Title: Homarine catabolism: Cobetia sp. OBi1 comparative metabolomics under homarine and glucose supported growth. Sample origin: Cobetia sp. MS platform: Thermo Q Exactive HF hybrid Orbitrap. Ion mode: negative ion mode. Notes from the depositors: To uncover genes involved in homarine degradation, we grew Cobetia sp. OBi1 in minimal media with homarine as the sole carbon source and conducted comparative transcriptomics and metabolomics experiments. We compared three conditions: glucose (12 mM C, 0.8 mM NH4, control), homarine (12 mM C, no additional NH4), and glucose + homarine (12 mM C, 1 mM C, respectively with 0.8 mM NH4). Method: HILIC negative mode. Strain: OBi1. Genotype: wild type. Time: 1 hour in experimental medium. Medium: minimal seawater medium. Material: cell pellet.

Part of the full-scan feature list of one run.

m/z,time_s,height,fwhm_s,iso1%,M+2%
139.937,1072,5.7e4,97,-,-
212.132,1072,4.9e4,48,-,-
224.930,1072,3.6e4,21,-,-
61.010,1074,3.8e4,13,-,-
74.993,1075,2.5e5,54,-,-
107.037,1075,5.0e4,26,-,-
85.040,1075,3.5e4,43,-,-
168.077,1075,3.3e4,19,-,-
81.045,1076,2.8e5,122,-,-
96.976,1076,2.7e5,13,-,-
73.016,1076,3.3e4,5,-,-
86.024,1077,2.6e5,11,-,-
61.998,1077,8.7e4,16,-,-
138.940,1077,3.7e4,8,-,-
125.071,1077,3.1e4,58,-,-
98.966,1078,1.0e5,7,-,-
99.044,1078,3.2e4,56,-,-
132.039,1079,3.5e4,24,-,-
121.059,1079,3.4e4,19,-,-
95.024,1081,2.8e5,101,-,-
121.028,1081,1.5e5,20,-,-
117.020,1081,4.3e4,10,-,-
95.060,1081,4.1e4,72,-,-
79.029,1081,3.3e4,35,-,-
220.084,1081,3.0e4,16,-,-
177.041,1082,3.2e4,9,-,-
145.097,1084,9.3e4,28,-,-
239.105,1084,3.2e4,32,-,-
127.896,1085,4.2e4,22,-,-
186.933,1087,3.0e4,33,-,-
61.001,1088,1.7e5,15,-,-
98.955,1091,2.7e5,4,-,-
118.941,1091,2.5e5,5,-,-
123.901,1091,2.2e5,94,-,-
121.028,1091,1.5e5,7,-,-
80.916,1091,1.3e5,4,-,-
141.066,1091,1.2e5,4,-,-
78.918,1091,1.0e5,4,-,-
208.934,1091,9.3e4,5,-,-
272.883,1091,8.8e4,7,-,-
